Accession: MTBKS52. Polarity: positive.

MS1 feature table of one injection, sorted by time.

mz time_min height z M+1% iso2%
450.366 15.25 1.6e1 - - -
601.501 15.25 1.5e1 - - -
538.495 15.26 5.9e1 - - -
566.521 15.26 5.4e1 - - -
616.376 15.26 4.4e1 - - -
590.525 15.26 4.2e1 - - -
540.510 15.26 3.7e1 - - -
506.435 15.26 3.1e1 - - -
605.536 15.26 2.4e1 - - -
572.472 15.26 2.3e1 - - -
642.534 15.26 1.8e1 - - -
256.902 15.26 1.7e1 - - -
427.273 15.26 6.0e1 - - -
505.219 15.26 5.2e1 - - -
582.550 15.26 4.2e1 - - -
639.344 15.26 2.3e1 - - -
565.519 15.26 2.3e1 - - -
137.970 15.26 1.7e1 - - -
471.301 15.27 6.4e1 - - -
550.499 15.27 5.6e1 - - -
520.459 15.27 4.2e1 - - -
508.455 15.27 4.0e1 - - -
245.876 15.27 3.0e1 - - -
484.453 15.27 2.9e1 - - -
652.620 15.27 2.2e1 - - -
470.447 15.27 1.7e1 - - -
182.962 15.28 6.7e1 - - -
100.017 15.28 6.2e1 - - -
646.571 15.28 3.2e1 - - -
563.489 15.28 2.5e1 - - -
617.534 15.28 2.3e1 - - -
622.584 15.29 4.7e1 - - -
604.534 15.29 4.4e1 - - -
525.476 15.29 2.3e1 - - -
494.781 15.29 2.2e1 - - -
625.592 15.29 2.1e1 - - -
413.242 15.29 2.0e1 - - -
273.148 15.29 2.0e1 - - -
393.181 15.30 6.0e1 - - -
524.481 15.30 6.0e1 - - -
357.284 15.30 4.4e1 - - -
101.015 15.30 4.1e1 - - -
574.494 15.30 3.8e1 - - -
595.562 15.30 3.8e1 - - -
142.995 15.30 3.7e1 - - -
625.218 15.30 3.3e1 - - -
146.984 15.30 2.6e1 - - -
509.466 15.30 1.9e1 - - -
656.571 15.30 1.8e1 - - -
559.094 15.31 8.3e1 - - -
265.244 15.31 5.0e1 - - -
554.514 15.31 3.9e1 - - -
379.271 15.31 3.2e1 - - -
655.342 15.31 1.9e1 - - -
241.881 15.31 1.7e1 - - -
564.510 15.31 6.2e1 - - -
608.554 15.31 3.5e1 - - -
113.970 15.31 2.8e1 - - -
657.194 15.31 2.6e1 - - -
649.601 15.31 2.4e1 - - -
103.961 15.31 2.0e1 - - -
468.418 15.31 1.8e1 - - -
619.530 15.31 1.8e1 - - -
714.646 15.31 1.7e1 - - -
594.550 15.32 5.8e1 - - -
581.559 15.32 2.1e1 - - -
427.280 15.33 7.5e1 - - -
580.536 15.33 5.6e1 - - -
828.463 15.33 4.8e1 - - -
616.538 15.33 3.1e1 - - -
114.022 15.33 2.4e1 - - -
633.579 15.33 1.7e1 - - -
270.267 15.34 3.1e1 - - -
688.611 15.34 2.4e1 - - -
545.348 15.34 2.1e1 - - -
576.504 15.35 5.5e1 - - -
644.564 15.35 3.1e1 - - -
603.519 15.35 2.7e1 - - -
610.578 15.36 4.1e1 - - -
604.546 15.36 4.1e1 - - -
572.483 15.36 3.4e1 - - -
799.474 15.36 3.1e1 - - -
663.599 15.36 2.0e1 - - -
286.905 15.36 1.8e1 - - -
536.484 15.37 6.5e1 - - -
622.578 15.37 4.8e1 - - -
540.511 15.37 4.7e1 - - -
650.606 15.37 3.7e1 - - -
605.541 15.37 3.1e1 - - -
539.511 15.37 2.4e1 - - -
536.473 15.37 6.7e1 - - -
606.553 15.37 5.1e1 - - -
618.557 15.37 5.0e1 - - -
636.588 15.37 4.2e1 - - -
646.585 15.37 3.9e1 - - -
520.448 15.37 3.4e1 - - -
630.554 15.37 3.1e1 - - -
688.631 15.37 2.1e1 - - -
526.501 15.38 4.2e1 - - -
632.571 15.39 4.9e1 - - -
524.486 15.39 4.6e1 - - -
223.983 15.39 3.9e1 - - -
498.462 15.39 2.3e1 - - -
620.561 15.40 4.9e1 - - -
660.594 15.40 3.2e1 - - -
765.418 15.40 2.7e1 - - -
634.576 15.41 4.8e1 - - -
648.592 15.41 3.6e1 - - -
146.983 15.41 3.5e1 - - -
589.507 15.41 2.9e1 - - -
658.581 15.41 2.6e1 - - -
645.571 15.41 2.1e1 - - -
576.510 15.42 5.7e1 - - -
678.632 15.42 2.7e1 - - -
690.641 15.42 2.6e1 - - -
615.516 15.42 2.2e1 - - -
538.504 15.42 6.2e1 - - -
565.512 15.42 3.6e1 - - -
733.385 15.42 3.6e1 - - -
638.586 15.42 3.2e1 - - -
492.416 15.42 1.9e1 - - -
144.985 15.43 5.9e1 - - -
512.486 15.43 4.2e1 - - -
508.457 15.43 4.1e1 - - -
617.526 15.43 3.2e1 - - -
674.603 15.43 3.2e1 - - -
612.592 15.43 2.3e1 - - -
661.610 15.43 2.2e1 - - -
700.633 15.43 2.2e1 - - -
511.472 15.43 2.0e1 - - -
544.449 15.43 1.8e1 - - -
286.892 15.43 1.8e1 - - -
696.622 15.43 1.6e1 - - -
775.397 15.44 7.5e1 - - -
604.545 15.44 5.7e1 - - -
522.471 15.44 4.9e1 - - -
650.618 15.44 4.2e1 - - -
453.754 15.44 2.5e1 - - -
528.525 15.44 2.4e1 - - -
480.427 15.44 2.1e1 - - -
579.517 15.45 3.0e1 - - -
532.451 15.45 2.8e1 - - -
614.535 15.45 2.6e1 - - -
670.581 15.45 2.2e1 - - -
626.518 15.45 1.9e1 - - -
689.631 15.45 1.5e1 - - -
524.473 15.46 5.0e1 - - -
663.608 15.46 2.1e1 - - -
550.495 15.47 6.8e1 - - -
574.489 15.47 4.1e1 - - -
539.502 15.47 3.3e1 - - -
635.586 15.47 2.6e1 - - -
229.138 15.47 1.8e1 - - -
620.572 15.48 5.5e1 - - -
618.547 15.48 5.1e1 - - -
649.597 15.48 2.9e1 - - -
113.969 15.48 2.9e1 - - -
535.468 15.48 2.8e1 - - -
558.470 15.48 2.0e1 - - -
114.021 15.48 1.8e1 - - -
729.369 15.48 6.7e1 - - -
662.603 15.48 4.5e1 - - -
664.619 15.48 3.8e1 - - -
688.633 15.48 3.2e1 - - -
506.434 15.48 2.8e1 - - -
675.608 15.48 2.3e1 - - -
712.633 15.48 2.0e1 - - -
158.964 15.48 1.8e1 - - -
608.564 15.49 5.6e1 1 62 -
510.470 15.49 4.8e1 - - -
579.534 15.49 4.1e1 - - -
678.631 15.49 3.2e1 - - -
658.593 15.49 2.8e1 - - -
470.445 15.49 2.0e1 - - -
568.538 15.50 5.1e1 - - -
561.484 15.50 2.4e1 - - -
527.504 15.50 2.4e1 - - -
463.280 15.51 5.8e1 - - -
610.584 15.51 4.3e1 - - -
520.444 15.51 3.5e1 - - -
537.486 15.51 3.5e1 - - -
165.990 15.51 3.2e1 - - -
676.608 15.51 3.0e1 - - -
564.507 15.52 7.1e1 - - -
580.538 15.52 6.6e1 - - -
576.503 15.53 6.1e1 - - -
508.463 15.53 4.4e1 - - -
337.250 15.53 2.1e1 - - -
156.990 15.53 1.8e1 - - -
646.584 15.53 4.2e1 - - -
660.594 15.53 3.9e1 - - -
644.564 15.53 3.9e1 - - -
635.579 15.53 3.8e1 - - -
638.598 15.53 3.3e1 - - -
507.236 15.53 2.8e1 - - -
839.420 15.53 2.4e1 - - -
141.988 15.54 7.0e1 - - -
538.496 15.54 6.8e1 - - -
576.515 15.54 6.2e1 - - -
595.554 15.54 3.8e1 - - -
